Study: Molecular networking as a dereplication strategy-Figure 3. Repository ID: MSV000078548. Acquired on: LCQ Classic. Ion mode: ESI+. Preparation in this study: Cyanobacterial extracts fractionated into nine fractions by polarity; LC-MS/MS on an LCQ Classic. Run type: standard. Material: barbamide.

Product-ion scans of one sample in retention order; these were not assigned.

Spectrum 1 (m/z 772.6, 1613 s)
strong (>30%): 772.5 731.4
medium (5-30%): 743.9 269.5 755.0 700.1 363.2 730.5 751.3 760.0

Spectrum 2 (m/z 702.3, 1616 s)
strong (>30%): 498.6 591.2 415.5 491.8 297.6 674.0 634.0 362.4 655.7
medium (5-30%): 429.6

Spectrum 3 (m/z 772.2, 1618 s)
strong (>30%): 772.4
medium (5-30%): 731.2 635.4 498.5 736.2 703.4 743.2 432.4 568.6
weak (<5%): 480.0

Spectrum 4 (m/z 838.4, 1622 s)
strong (>30%): 566.5 702.3 430.6 770.0 838.4
medium (5-30%): 498.4 634.3 701.2 488.5 362.5

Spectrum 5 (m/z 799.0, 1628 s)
strong (>30%): 799.3 730.7 797.3 594.5 634.3 780.8
medium (5-30%): 496.9 754.6 753.2 489.2

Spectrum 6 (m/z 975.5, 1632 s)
strong (>30%): 771.1 975.7 724.3 940.0 621.2 553.1 839.3 948.8 836.1
medium (5-30%): 877.4

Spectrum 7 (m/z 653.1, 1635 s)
strong (>30%): 622.0 218.8 188.0
medium (5-30%): 434.9 466.0 653.0 617.0 465.0 621.0 219.6

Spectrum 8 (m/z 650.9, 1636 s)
strong (>30%): 620.0 464.0
medium (5-30%): 188.0 614.8 218.6 432.7 651.2 520.1 186.3 396.9

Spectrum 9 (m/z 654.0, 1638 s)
strong (>30%): 622.0 218.8 623.0 188.0 466.0
medium (5-30%): 654.1 434.8 466.9 362.6 448.7

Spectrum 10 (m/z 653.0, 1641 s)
strong (>30%): 622.0 465.5
medium (5-30%): 218.8 188.0 620.9 434.9 652.9 416.9 614.9 617.1

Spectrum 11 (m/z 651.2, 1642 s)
strong (>30%): 620.0 463.9
medium (5-30%): 615.1 188.0 433.0 218.8 651.6 579.0 615.9
weak (<5%): 206.0

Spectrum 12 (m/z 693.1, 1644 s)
strong (>30%): 693.3 657.1
medium (5-30%): 654.9 656.1 621.1 474.7 430.5 369.2 556.3 599.4

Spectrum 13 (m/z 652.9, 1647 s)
strong (>30%): 622.0 218.7 465.9 621.0
medium (5-30%): 187.9 434.9 464.9 579.0 219.7 278.0

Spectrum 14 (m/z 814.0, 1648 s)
strong (>30%): 355.4 557.5 682.3 611.1 495.8 698.3 796.2 756.6
medium (5-30%): 776.9 745.1

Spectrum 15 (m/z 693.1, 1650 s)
strong (>30%): 693.2 657.1 655.0
medium (5-30%): 656.2 619.0 475.0 621.2 488.3 624.4
weak (<5%): 437.1

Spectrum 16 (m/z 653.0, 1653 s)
strong (>30%): 621.9 466.0 465.2 188.0 218.8
medium (5-30%): 653.2 434.9 617.1 620.9 416.8

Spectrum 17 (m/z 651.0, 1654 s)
strong (>30%): 619.9 433.0 463.9 188.0 218.7
medium (5-30%): 651.3 615.1 446.4 579.1 340.7

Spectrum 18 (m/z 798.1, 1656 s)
strong (>30%): 437.9 766.0 798.1 564.3 661.5 594.6 740.2 779.8 780.6 466.0

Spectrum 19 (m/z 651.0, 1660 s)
strong (>30%): 620.0 464.1
medium (5-30%): 432.8 187.8 218.8 651.4 615.0 584.2 579.0 446.8

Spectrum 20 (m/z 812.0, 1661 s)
strong (>30%): 675.7 767.0 811.9 587.4 743.0
medium (5-30%): 558.1 748.2 484.0 539.5 670.8

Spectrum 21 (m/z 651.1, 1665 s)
strong (>30%): 619.9 433.0 463.9 218.9 188.0
medium (5-30%): 614.9 651.5 446.6 396.6 278.3

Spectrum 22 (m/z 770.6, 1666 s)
strong (>30%): 430.5 634.4 566.5
medium (5-30%): 770.5 226.6 702.5 291.3 362.4 769.1 690.0

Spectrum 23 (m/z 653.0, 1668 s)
strong (>30%): 621.9 218.8 188.0 465.8 434.7
medium (5-30%): 620.8 613.3 432.7 547.8 616.9

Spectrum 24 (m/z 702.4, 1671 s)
strong (>30%): 702.3 566.5 498.6
medium (5-30%): 430.2 684.0 661.7 362.7 634.6 488.4 603.1

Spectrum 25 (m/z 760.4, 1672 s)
strong (>30%): 420.5 556.2 692.3 500.4 760.7 566.7 623.8 624.5 639.2 352.5

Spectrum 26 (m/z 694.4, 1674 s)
strong (>30%): 694.2 595.0
medium (5-30%): 596.1 577.1 622.1 658.0 657.1 659.1 676.9 656.0

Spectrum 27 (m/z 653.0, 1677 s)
strong (>30%): 621.8 434.9 653.3 466.0 188.0
medium (5-30%): 218.9 616.9 432.8 596.1 423.1

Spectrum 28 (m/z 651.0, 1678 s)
strong (>30%): 619.8 432.9 446.5 188.0 651.4
medium (5-30%): 591.7 464.1 218.7 615.2 241.1

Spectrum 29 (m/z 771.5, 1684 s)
strong (>30%): 771.3
medium (5-30%): 634.3 430.6 565.8 498.5 417.6 495.2
weak (<5%): 463.8 702.4 294.5

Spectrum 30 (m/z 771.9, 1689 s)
strong (>30%): 696.8 753.2 375.0 295.4 566.3 635.3 363.2 429.8 496.6 735.9

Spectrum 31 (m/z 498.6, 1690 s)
strong (>30%): 362.5 430.5 226.5
medium (5-30%): 294.5 402.5 423.4 467.3 447.8
weak (<5%): 244.8 213.9

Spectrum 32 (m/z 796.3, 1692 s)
strong (>30%): 796.0 467.0
medium (5-30%): 716.4 779.6 754.1 659.2 733.2 325.2 482.0 510.8

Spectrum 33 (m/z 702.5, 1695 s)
strong (>30%): 430.5 566.5 498.4
medium (5-30%): 671.0 634.3 664.9 505.7 685.3 702.9 508.4

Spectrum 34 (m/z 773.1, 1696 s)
strong (>30%): 773.4
medium (5-30%): 555.1 422.5
weak (<5%): 704.6 757.6 500.5 634.4 521.1 755.0 430.4

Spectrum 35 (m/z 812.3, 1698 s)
strong (>30%): 812.1 629.6 761.7 683.3 541.8 533.9 675.5
medium (5-30%): 659.3 585.1 594.3

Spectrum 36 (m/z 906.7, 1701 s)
strong (>30%): 688.7 687.7
medium (5-30%): 458.9 686.8 598.3 446.7 719.6 460.8 303.0
weak (<5%): 904.5

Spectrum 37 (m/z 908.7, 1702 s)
strong (>30%): 690.6 689.7
medium (5-30%): 688.7 460.7 448.7 485.9
weak (<5%): 721.8 503.7 891.2 450.8

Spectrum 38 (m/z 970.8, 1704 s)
strong (>30%): 934.8 898.7 860.9 896.8 932.7 862.8 824.9
medium (5-30%): 934.1 822.9 826.9

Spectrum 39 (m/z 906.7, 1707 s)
strong (>30%): 688.7 687.6
medium (5-30%): 860.2 702.5 869.9 770.4 448.8 634.4 719.7 498.3

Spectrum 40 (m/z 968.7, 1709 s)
strong (>30%): 932.8 896.8 895.9
medium (5-30%): 824.8 860.8 931.8 894.8 858.8 933.7 823.8

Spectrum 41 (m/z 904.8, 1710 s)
strong (>30%): 686.8 859.0
medium (5-30%): 615.0 396.9 572.0 312.9 564.5 700.2 717.8 458.5

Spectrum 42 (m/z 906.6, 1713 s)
strong (>30%): 770.3 687.7 566.5 634.4 688.7 460.6 702.1
medium (5-30%): 860.3 430.7 345.4

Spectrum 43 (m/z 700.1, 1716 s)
strong (>30%): 700.0 466.1 464.8 404.2 626.1 443.2
medium (5-30%): 421.8 669.0 220.7 277.8

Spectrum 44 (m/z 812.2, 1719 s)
strong (>30%): 744.2 743.3 707.3 812.4 608.7 701.5 728.9 472.5 608.0 676.2

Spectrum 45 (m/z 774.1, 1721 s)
strong (>30%): 774.4 402.9
medium (5-30%): 642.4 755.0 637.6 563.3 505.5 478.0 569.7 521.6

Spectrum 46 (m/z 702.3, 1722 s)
strong (>30%): 381.0 430.6 666.6 684.2 362.6 216.7
medium (5-30%): 435.8 686.2

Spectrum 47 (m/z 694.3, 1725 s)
strong (>30%): 694.3 595.0
medium (5-30%): 596.0 482.0 577.1 622.2
weak (<5%): 657.8 552.3 359.6 656.2

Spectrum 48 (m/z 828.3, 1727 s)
strong (>30%): 692.6 420.4 760.4 759.7 439.9 810.7 634.3 624.2 700.6 691.4

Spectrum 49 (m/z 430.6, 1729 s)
strong (>30%): 362.5 226.7
medium (5-30%): 294.4 385.0 333.0 257.6 361.3 267.1
weak (<5%): 335.1 401.9

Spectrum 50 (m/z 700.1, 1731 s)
strong (>30%): 700.4 300.5 663.8 670.4
medium (5-30%): 240.1 662.2 432.2 413.9

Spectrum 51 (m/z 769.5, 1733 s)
strong (>30%): 769.4
weak (<5%): 512.9 722.3

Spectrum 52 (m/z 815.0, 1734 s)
strong (>30%): 815.2 678.9 678.1 618.8
medium (5-30%): 747.0 738.9 552.3 473.5 346.8 779.1

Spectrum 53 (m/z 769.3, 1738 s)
strong (>30%): 769.4
weak (<5%): 632.7 564.6

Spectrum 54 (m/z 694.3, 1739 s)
strong (>30%): 595.0 694.2 577.1 596.1
medium (5-30%): 482.1 578.1 480.2 622.2 483.1 594.2

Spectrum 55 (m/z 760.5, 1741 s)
strong (>30%): 760.3
medium (5-30%): 430.4 420.5 687.4 715.2 406.8 624.6 488.6 564.7 352.6

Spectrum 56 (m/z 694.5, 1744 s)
strong (>30%): 694.3 595.0 596.0
medium (5-30%): 577.1 578.1 481.5 622.0 482.2
weak (<5%): 371.5 345.0

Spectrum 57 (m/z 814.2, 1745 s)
strong (>30%): 551.9 402.0 432.8 778.3 727.5 746.3 351.0 608.6 405.3 428.3

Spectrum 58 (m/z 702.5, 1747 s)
strong (>30%): 566.6 498.6
medium (5-30%): 609.0 656.2 598.2 700.7 634.5 430.7 469.8 303.5

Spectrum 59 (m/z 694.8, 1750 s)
strong (>30%): 595.1 596.0 577.1
medium (5-30%): 578.0 626.6 622.1 490.4 481.0 482.1 483.3

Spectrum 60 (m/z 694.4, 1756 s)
strong (>30%): 694.2 595.1 596.1
medium (5-30%): 577.1 482.0 622.2 594.5
weak (<5%): 483.2 578.2 625.5

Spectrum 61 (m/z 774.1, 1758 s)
strong (>30%): 774.4
medium (5-30%): 705.1 469.4 379.4 569.7 447.1 703.5 715.5 545.5 605.1

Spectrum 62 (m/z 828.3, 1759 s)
strong (>30%): 760.3
medium (5-30%): 657.2 536.0 623.5 792.1 713.7 556.3 585.2 793.4 634.5

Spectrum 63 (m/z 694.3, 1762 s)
strong (>30%): 595.0 694.3 577.0 596.0
medium (5-30%): 578.0 482.1 622.1
weak (<5%): 425.9 480.3 594.2

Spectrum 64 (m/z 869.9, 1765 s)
strong (>30%): 801.9 638.3 734.3 733.5 597.6 419.4
medium (5-30%): 823.9 870.1 800.9 763.1

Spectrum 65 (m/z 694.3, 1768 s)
strong (>30%): 595.0 694.2 577.1
medium (5-30%): 482.0 596.0 480.2 578.0 344.5 622.0
weak (<5%): 623.0

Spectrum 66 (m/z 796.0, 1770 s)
strong (>30%): 796.4 659.6 689.4 643.2 522.6
medium (5-30%): 486.8 736.5 323.8 601.7 331.8

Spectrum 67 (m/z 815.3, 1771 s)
strong (>30%): 815.1 779.1 746.7 416.7 382.7 408.1
medium (5-30%): 543.6 639.9 265.4 611.3

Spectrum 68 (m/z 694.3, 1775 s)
strong (>30%): 595.0 694.2
medium (5-30%): 482.1 577.1 596.1 578.1 480.2
weak (<5%): 622.0 626.1 483.0

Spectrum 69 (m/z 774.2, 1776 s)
strong (>30%): 774.1 502.8 743.0
medium (5-30%): 539.9 705.7 637.4 441.2 527.3 754.9 550.8

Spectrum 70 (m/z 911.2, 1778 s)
strong (>30%): 778.6 470.9 873.5 776.7 500.7 441.1
medium (5-30%): 534.6 773.9 693.5 396.9

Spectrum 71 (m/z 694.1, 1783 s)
strong (>30%): 595.0 694.3
medium (5-30%): 481.9 576.9 480.1 622.2
weak (<5%): 552.0 384.9 625.6 489.2

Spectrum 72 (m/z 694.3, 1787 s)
strong (>30%): 595.0 694.3 596.1
medium (5-30%): 577.0 482.1 578.0
weak (<5%): 480.1 622.1 648.5 483.3

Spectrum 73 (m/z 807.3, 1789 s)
strong (>30%): 797.7 704.2 783.5 678.7 603.1 350.3 807.0
medium (5-30%): 686.3 771.0 625.1

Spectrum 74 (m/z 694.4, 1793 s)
strong (>30%): 595.0 694.2
medium (5-30%): 577.1 578.2 596.0 482.0 479.9 622.2
weak (<5%): 380.9 483.1

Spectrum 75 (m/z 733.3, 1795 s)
strong (>30%): 733.3
medium (5-30%): 558.4 664.5 697.9 646.6 392.6 304.8 546.5 397.0
weak (<5%): 490.7

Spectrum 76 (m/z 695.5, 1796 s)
strong (>30%): 695.2 596.1
medium (5-30%): 577.9 482.9 595.4 579.0 626.6 481.6 483.9 597.1

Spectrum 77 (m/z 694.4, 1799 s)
strong (>30%): 694.3 595.0 596.0
medium (5-30%): 577.0 482.1 578.0 483.2
weak (<5%): 480.0 481.3 635.6

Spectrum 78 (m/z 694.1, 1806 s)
strong (>30%): 595.0 694.2 577.1 482.1
medium (5-30%): 621.9 523.9
weak (<5%): 480.1 648.0 359.0 665.3

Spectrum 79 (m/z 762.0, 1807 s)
strong (>30%): 762.2 543.8 725.2
medium (5-30%): 399.5 501.1 220.5 693.5 590.9 560.4 528.6

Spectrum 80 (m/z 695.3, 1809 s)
strong (>30%): 695.3 596.1 578.0
medium (5-30%): 594.9 483.0 597.2 659.2 525.2 452.9 626.8

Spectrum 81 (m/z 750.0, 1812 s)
strong (>30%): 750.0
medium (5-30%): 480.5 543.3 625.3 444.8 681.3 555.7
weak (<5%): 532.3 600.2

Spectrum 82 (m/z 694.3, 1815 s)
strong (>30%): 595.0 694.3 577.1
medium (5-30%): 596.1 622.0 483.1 482.0 578.1
weak (<5%): 481.3 480.2

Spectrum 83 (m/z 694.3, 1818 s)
strong (>30%): 694.3 595.1 596.0
medium (5-30%): 577.0 482.0 594.3 621.9 483.0 481.3
weak (<5%): 578.0

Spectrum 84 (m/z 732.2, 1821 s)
strong (>30%): 732.4
medium (5-30%): 384.9 613.3 708.8 529.2 641.0 673.4 264.5 484.6 686.1

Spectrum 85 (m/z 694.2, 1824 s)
strong (>30%): 595.0 694.3 577.0
medium (5-30%): 596.0 482.0 578.1 480.1 622.1
weak (<5%): 381.1 568.0

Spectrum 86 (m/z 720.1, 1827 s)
strong (>30%): 683.8 593.3 701.9 639.6 417.7
medium (5-30%): 613.6 700.5 675.9 532.2

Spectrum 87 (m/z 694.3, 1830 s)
strong (>30%): 694.3 595.1 577.1
medium (5-30%): 482.0 596.1 578.1 622.3 483.2 480.2
weak (<5%): 664.6

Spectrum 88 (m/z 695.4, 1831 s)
strong (>30%): 695.3 596.0
medium (5-30%): 483.1 578.1 595.0 481.9 408.9 664.8 579.1 577.0

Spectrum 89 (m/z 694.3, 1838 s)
strong (>30%): 595.1 694.3
medium (5-30%): 482.0 577.1 596.0 578.0 480.1 622.2 665.1 483.0

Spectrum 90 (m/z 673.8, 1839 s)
strong (>30%): 674.1 555.8 414.7
medium (5-30%): 546.9 594.1 311.1 354.2 664.8 567.2 459.4

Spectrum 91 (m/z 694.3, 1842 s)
strong (>30%): 595.0 694.1 577.1
medium (5-30%): 596.1 482.0 578.0
weak (<5%): 479.8 483.0 622.0 425.8

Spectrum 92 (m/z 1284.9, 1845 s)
strong (>30%): 1239.2
medium (5-30%): 1066.0 616.6 792.8 1194.9 801.5 705.3
weak (<5%): 825.2 494.7 468.6

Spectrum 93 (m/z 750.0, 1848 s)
strong (>30%): 691.1 750.1 720.9
medium (5-30%): 690.4 714.1 664.5 689.6 704.9 689.0 633.9

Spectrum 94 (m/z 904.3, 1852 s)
strong (>30%): 771.5 699.5 846.3 529.7 362.9 370.2 757.4 812.3 867.1 593.9

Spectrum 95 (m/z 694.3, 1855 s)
strong (>30%): 595.1 694.3 577.1 596.0 482.1
medium (5-30%): 578.1 622.1 480.2 648.4
weak (<5%): 481.1

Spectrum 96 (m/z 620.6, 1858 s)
strong (>30%): 620.4
medium (5-30%): 551.3
weak (<5%): 601.9 504.5 539.8 350.6

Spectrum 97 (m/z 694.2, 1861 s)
strong (>30%): 595.0 694.2
medium (5-30%): 577.1 482.1 622.2 595.9
weak (<5%): 578.3 636.0 483.0 270.3

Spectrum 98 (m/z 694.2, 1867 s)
strong (>30%): 595.1 694.3 577.1
medium (5-30%): 482.1 596.1 622.0 483.1
weak (<5%): 480.0 594.1 623.1

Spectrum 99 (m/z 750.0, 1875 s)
strong (>30%): 750.2 618.2
medium (5-30%): 703.1 599.3 645.3 691.1 454.0 300.0 589.2 704.9

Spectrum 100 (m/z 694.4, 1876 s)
strong (>30%): 595.0 694.2 577.0
medium (5-30%): 596.0 482.1 578.0 483.1 622.0
weak (<5%): 480.1 344.7

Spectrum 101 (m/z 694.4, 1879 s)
strong (>30%): 694.2 595.0 596.0 577.1
medium (5-30%): 482.1 578.2 483.1 480.3 622.2
weak (<5%): 381.3

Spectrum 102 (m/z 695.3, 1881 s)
strong (>30%): 695.2 596.0 578.1
medium (5-30%): 595.1 482.7 577.0 661.0 597.2 622.3
weak (<5%): 360.4

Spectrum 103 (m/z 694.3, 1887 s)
strong (>30%): 694.3 595.0 577.1 596.0
medium (5-30%): 482.1 622.2 578.1 480.1 483.1
weak (<5%): 481.4

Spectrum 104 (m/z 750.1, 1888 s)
strong (>30%): 750.0
medium (5-30%): 623.8 469.4 621.6
weak (<5%): 714.0 592.7 690.8 585.3 732.2 711.9

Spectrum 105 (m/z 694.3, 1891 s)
strong (>30%): 694.2 595.0 596.1 482.1 577.1
medium (5-30%): 622.1 578.1
weak (<5%): 480.0 344.9 482.9

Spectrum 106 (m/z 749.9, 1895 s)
strong (>30%): 750.2 714.1
medium (5-30%): 732.1 545.1 574.5 721.5 634.8 636.0 596.8
weak (<5%): 478.8

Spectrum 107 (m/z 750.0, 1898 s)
strong (>30%): 749.9
medium (5-30%): 698.5 543.9 335.2 631.2
weak (<5%): 654.8 689.9 613.4

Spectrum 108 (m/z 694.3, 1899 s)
strong (>30%): 595.1 694.3
medium (5-30%): 577.1 596.0 578.1 482.0 483.0
weak (<5%): 621.9 622.9 380.7

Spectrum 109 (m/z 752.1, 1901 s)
strong (>30%): 752.0
medium (5-30%): 312.1 487.2 560.3 711.2
weak (<5%): 715.0 519.7 610.9 694.2 734.2

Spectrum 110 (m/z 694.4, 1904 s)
strong (>30%): 694.2 595.0 596.0
medium (5-30%): 577.0 482.0 578.1 622.1
weak (<5%): 623.2 483.1 479.9

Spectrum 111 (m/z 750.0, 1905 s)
strong (>30%): 750.2 544.6
medium (5-30%): 477.7 400.9 686.1 479.7 706.2 420.1 449.9 509.0

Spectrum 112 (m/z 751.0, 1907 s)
strong (>30%): 618.5 633.6 750.8 322.7 494.6 546.0
medium (5-30%): 733.5 706.1 704.8 614.8

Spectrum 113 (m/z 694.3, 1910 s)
strong (>30%): 595.1 694.4 596.1 482.0 577.1
medium (5-30%): 578.1 380.8 480.1 557.7 555.7

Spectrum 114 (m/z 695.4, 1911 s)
strong (>30%): 695.3 596.0
medium (5-30%): 578.2 597.0 577.0 623.3 483.0 484.1
weak (<5%): 595.0 482.0

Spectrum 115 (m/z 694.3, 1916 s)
strong (>30%): 595.0 694.2 596.0 577.1
medium (5-30%): 482.0 483.1 622.1 578.1 480.1 623.2

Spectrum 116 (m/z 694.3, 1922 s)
strong (>30%): 694.2 595.0 577.1 596.0
medium (5-30%): 482.0 622.1 578.2 480.0 483.1 402.9

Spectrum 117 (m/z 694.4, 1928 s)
strong (>30%): 595.0 694.3 596.0 577.1
medium (5-30%): 482.1 483.1 578.2 622.1 480.0
weak (<5%): 623.0

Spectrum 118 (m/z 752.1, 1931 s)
strong (>30%): 752.0
medium (5-30%): 716.1 426.1 715.0 602.2 717.0
weak (<5%): 605.1 710.8 734.4 386.7
